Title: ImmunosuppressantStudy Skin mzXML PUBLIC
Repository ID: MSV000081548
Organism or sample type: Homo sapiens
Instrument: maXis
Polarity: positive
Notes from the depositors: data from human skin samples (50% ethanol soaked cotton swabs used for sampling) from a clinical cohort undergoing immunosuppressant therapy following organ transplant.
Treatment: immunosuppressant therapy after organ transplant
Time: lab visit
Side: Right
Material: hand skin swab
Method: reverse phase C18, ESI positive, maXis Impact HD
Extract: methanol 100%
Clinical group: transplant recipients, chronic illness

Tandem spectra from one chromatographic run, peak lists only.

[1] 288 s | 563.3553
{109.067/0.151; 125.096/0.146; 189.113/0.130; 227.128/0.177; 228.132/0.126; 245.138/0.140; 309.160/0.122; 505.315/0.142; 561.340/0.437; 563.357/1.000}

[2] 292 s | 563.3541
{155.106/0.128; 165.085/0.130; 213.111/0.122; 385.217/0.124; 419.242/0.161; 447.265/0.143; 448.276/0.189; 560.263/0.115; 561.339/0.528; 563.355/1.000}

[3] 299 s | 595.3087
{107.084/0.112; 125.098/0.128; 189.114/0.159; 209.079/0.274; 311.129/0.210; 407.202/0.251; 409.222/0.222; 410.222/0.106; 593.321/0.158; 595.308/1.000}

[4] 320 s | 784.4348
{89.061/0.458; 119.053/0.390; 133.086/1.000; 147.048/0.310; 163.079/0.325; 189.094/0.312; 207.105/0.443; 225.042/0.260; 251.134/0.305; 784.436/0.451}

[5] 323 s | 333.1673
{105.015/0.052; 105.035/0.456; 106.034/0.117; 110.970/0.040; 148.111/0.042; 149.060/1.000; 150.060/0.075; 203.115/0.049; 258.125/0.041; 269.273/0.047}

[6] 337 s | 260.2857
{109.107/0.050; 114.129/0.070; 142.161/0.046; 156.176/0.043; 169.094/0.042; 226.254/0.067; 240.271/0.668; 241.273/0.228; 258.280/1.000; 260.284/0.081}

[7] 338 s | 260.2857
{114.129/0.031; 128.141/0.044; 166.905/0.030; 170.200/0.031; 240.207/0.031; 240.268/0.884; 241.272/0.368; 242.273/0.030; 258.279/1.000; 258.326/0.043}

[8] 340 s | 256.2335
{91.059/0.029; 93.062/0.032; 111.087/0.025; 114.128/0.036; 128.145/0.054; 142.164/0.025; 198.226/0.029; 226.252/0.103; 240.269/1.000; 241.271/0.103}

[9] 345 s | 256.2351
{109.101/0.031; 114.129/0.049; 128.146/0.040; 142.163/0.031; 156.174/0.037; 170.190/0.045; 212.237/0.034; 226.253/0.075; 240.269/1.000; 241.270/0.102}

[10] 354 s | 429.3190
{95.086/0.059; 118.096/0.057; 133.105/0.060; 149.094/0.062; 169.094/0.076; 201.161/0.060; 210.119/0.065; 215.178/0.092; 239.157/0.060; 429.317/1.000}

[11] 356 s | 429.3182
{95.084/0.053; 131.970/0.056; 135.120/0.087; 141.091/0.055; 146.977/0.059; 151.111/0.058; 153.089/0.102; 159.122/0.053; 269.051/0.059; 429.317/1.000}

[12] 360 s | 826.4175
{133.088/0.247; 223.067/0.372; 297.081/0.206; 299.062/0.959; 300.062/0.364; 531.257/1.000; 532.255/0.360; 732.548/0.328; 822.384/0.334; 823.382/0.245}

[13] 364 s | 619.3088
{331.954/0.025; 393.972/0.026; 413.975/0.035; 455.990/0.034; 475.996/0.056; 477.989/0.050; 499.360/0.053; 540.006/0.144; 558.014/0.045; 619.309/1.000}

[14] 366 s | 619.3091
{393.968/0.040; 415.973/0.031; 455.987/0.039; 475.996/0.032; 477.989/0.067; 499.361/0.070; 500.364/0.048; 540.005/0.149; 558.016/0.070; 619.308/1.000}

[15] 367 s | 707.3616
{184.074/0.014; 187.115/0.012; 375.213/0.012; 587.411/0.036; 605.421/0.039; 606.425/0.047; 607.429/0.094; 608.433/0.024; 705.426/0.017; 707.361/1.000}

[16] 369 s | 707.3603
{177.111/0.019; 587.411/0.034; 588.420/0.019; 605.426/0.056; 606.429/0.045; 607.430/0.103; 608.433/0.025; 704.428/0.053; 705.425/0.024; 707.361/1.000}

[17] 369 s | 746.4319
{125.100/0.025; 189.113/0.031; 227.126/0.022; 227.201/0.110; 228.204/0.061; 245.139/0.019; 399.241/0.018; 649.449/1.000; 650.452/0.365; 651.454/0.063}

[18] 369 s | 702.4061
{133.088/0.028; 227.201/0.049; 228.206/0.043; 229.207/0.021; 605.423/1.000; 606.425/0.336; 607.428/0.104; 619.432/0.034; 620.442/0.025; 621.398/0.026}

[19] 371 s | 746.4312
{133.092/0.060; 189.113/0.079; 227.128/0.096; 227.201/0.189; 228.132/0.069; 415.227/0.059; 649.449/1.000; 650.451/0.396; 651.456/0.087; 664.459/0.072}

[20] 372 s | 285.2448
{81.071/0.158; 86.110/0.158; 107.089/0.116; 127.012/0.144; 161.136/0.260; 212.240/0.158; 254.282/0.102; 268.299/1.000; 269.304/0.400}

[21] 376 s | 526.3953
{133.086/0.102; 135.079/0.095; 161.099/0.095; 227.201/1.000; 228.206/0.436; 255.229/0.092; 286.322/0.070; 443.337/0.427; 444.334/0.147; 445.340/0.113}

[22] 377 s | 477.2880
{105.076/0.079; 109.105/0.075; 125.063/0.075; 133.086/0.079; 149.099/0.083; 249.185/0.094; 303.147/0.073; 399.238/0.100; 399.308/1.000; 400.313/0.306}

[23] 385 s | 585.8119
{89.061/0.869; 119.051/0.829; 133.086/1.000; 145.068/0.282; 147.047/0.594; 163.078/0.511; 167.057/0.345; 207.104/0.393; 223.064/0.282; 225.044/0.927}

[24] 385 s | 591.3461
{89.061/0.716; 119.052/0.895; 133.086/0.956; 147.048/1.000; 163.078/0.495; 177.112/0.399; 207.105/0.603; 223.063/0.529; 225.044/0.791; 589.296/0.623}

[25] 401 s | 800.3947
{89.061/0.364; 119.053/0.676; 133.087/0.994; 147.048/0.716; 163.080/0.782; 177.113/0.480; 189.095/0.438; 207.106/1.000; 251.131/0.515; 355.070/0.479}

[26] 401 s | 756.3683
{89.061/0.432; 119.053/0.919; 133.087/1.000; 147.048/0.899; 163.080/0.790; 177.113/0.328; 207.105/0.975; 251.132/0.560; 355.070/0.421; 425.254/0.352}

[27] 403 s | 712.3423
{89.061/0.370; 119.054/0.914; 133.087/0.700; 147.048/1.000; 163.078/0.868; 165.059/0.266; 177.113/0.288; 207.105/0.745; 355.069/0.250; 709.495/0.279}

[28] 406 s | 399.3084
{109.102/0.025; 162.055/0.032; 241.114/0.028; 253.077/0.028; 284.270/0.025; 296.293/0.176; 297.293/0.041; 309.271/0.043; 335.287/0.024; 399.307/1.000}

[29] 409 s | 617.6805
{87.046/0.124; 89.061/0.352; 133.087/1.000; 145.067/0.210; 177.114/0.537; 207.104/0.124; 283.175/0.224; 299.062/0.373; 327.204/0.118; 540.007/0.197}

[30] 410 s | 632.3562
{133.086/0.770; 177.113/1.000; 187.147/0.270; 225.039/0.294; 283.170/0.512; 299.061/0.468; 300.060/0.327; 396.373/0.274; 413.374/0.319; 414.382/0.274}
